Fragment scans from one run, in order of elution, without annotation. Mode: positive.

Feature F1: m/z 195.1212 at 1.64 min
mz | 195.1212 | 136.0475 | 135.0441 | 58.0658
intensity | 100 | 40 | 16 | 14

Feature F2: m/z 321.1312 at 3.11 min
mz | 321.1306 | 243.1160 | 137.0458 | 127.0732 | 121.0653 | 87.9707 | 86.0965 | 73.9169
intensity | 100 | 13 | 23 | 6 | 7 | 7 | 10 | 6

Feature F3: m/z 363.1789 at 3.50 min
mz | 363.1777 | 345.1706 | 171.1176 | 170.1540 | 102.1161 | 63.0218 | 52.9504
intensity | 100 | 8 | 8 | 15 | 8 | 6 | 5

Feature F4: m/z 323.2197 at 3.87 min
mz | 323.2191 | 305.1751 | 203.1063 | 181.1000 | 145.1015 | 135.0803 | 109.0648 | 107.0859 | 95.0854 | 93.0700 | 81.0700 | 79.0545 | 71.0496 | 69.0702
intensity | 100 | 9 | 7 | 8 | 9 | 7 | 9 | 9 | 9 | 13 | 18 | 9 | 8 | 8

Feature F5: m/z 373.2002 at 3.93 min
mz | 373.1985 | 355.1898 | 176.0286 | 147.0814 | 129.1026 | 121.0647 | 119.0861 | 117.0701 | 109.0647 | 107.0488 | 93.0703 | 91.0539 | 81.0700 | 71.0494
intensity | 100 | 11 | 9 | 8 | 8 | 8 | 8 | 8 | 14 | 9 | 8 | 8 | 18 | 11

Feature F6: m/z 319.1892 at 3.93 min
mz | 319.1884 | 301.2152 | 301.1799 | 161.0961 | 145.1013 | 121.0649 | 119.0856 | 109.0649 | 107.0853 | 93.0701 | 91.0544 | 81.0701 | 79.0545 | 67.0547
intensity | 100 | 14 | 13 | 12 | 13 | 12 | 11 | 21 | 18 | 17 | 13 | 20 | 12 | 11

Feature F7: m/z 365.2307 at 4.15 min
mz | 365.2306 | 358.1758 | 347.2200 | 190.2301 | 146.9215 | 111.0806 | 109.0645 | 93.0699 | 84.9755 | 83.0857 | 81.0701 | 81.0323
intensity | 100 | 7 | 14 | 8 | 6 | 8 | 16 | 14 | 7 | 9 | 14 | 6

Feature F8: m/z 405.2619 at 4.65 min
mz | 405.2617 | 387.2487 | 369.2420 | 212.2005 | 149.0961 | 147.0808 | 137.0462 | 131.0852 | 109.1011 | 109.0648 | 95.0854 | 81.0701 | 69.0704 | 57.0338
intensity | 100 | 12 | 8 | 9 | 4 | 5 | 10 | 6 | 5 | 5 | 7 | 12 | 6 | 4

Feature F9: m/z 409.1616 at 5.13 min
mz | 409.1622 | 346.2734 | 189.1267 | 161.0955 | 133.1011 | 131.0852 | 109.1005 | 97.0647 | 95.0855 | 93.0698 | 84.0808 | 81.0701 | 71.0490 | 67.0546
intensity | 100 | 6 | 5 | 5 | 6 | 5 | 6 | 7 | 12 | 9 | 7 | 11 | 5 | 8

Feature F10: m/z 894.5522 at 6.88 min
mz | 502.2598 | 377.2447 | 148.0039
intensity | 48 | 12 | 100

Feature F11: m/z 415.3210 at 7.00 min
mz | 415.3250 | 397.3101 | 379.2984 | 241.1589 | 235.2055 | 223.1485 | 183.1166 | 147.1165 | 123.1165 | 119.0855 | 95.0855 | 81.0701 | 71.0858 | 57.0704
intensity | 62 | 71 | 31 | 35 | 20 | 17 | 30 | 19 | 23 | 58 | 24 | 17 | 100 | 58

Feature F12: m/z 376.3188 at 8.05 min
mz | 376.3218 | 335.1674 | 274.3440 | 95.0853 | 81.0702
intensity | 100 | 6 | 4 | 5 | 4

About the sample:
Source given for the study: environmental samples
Acquired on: Q Exactive
Study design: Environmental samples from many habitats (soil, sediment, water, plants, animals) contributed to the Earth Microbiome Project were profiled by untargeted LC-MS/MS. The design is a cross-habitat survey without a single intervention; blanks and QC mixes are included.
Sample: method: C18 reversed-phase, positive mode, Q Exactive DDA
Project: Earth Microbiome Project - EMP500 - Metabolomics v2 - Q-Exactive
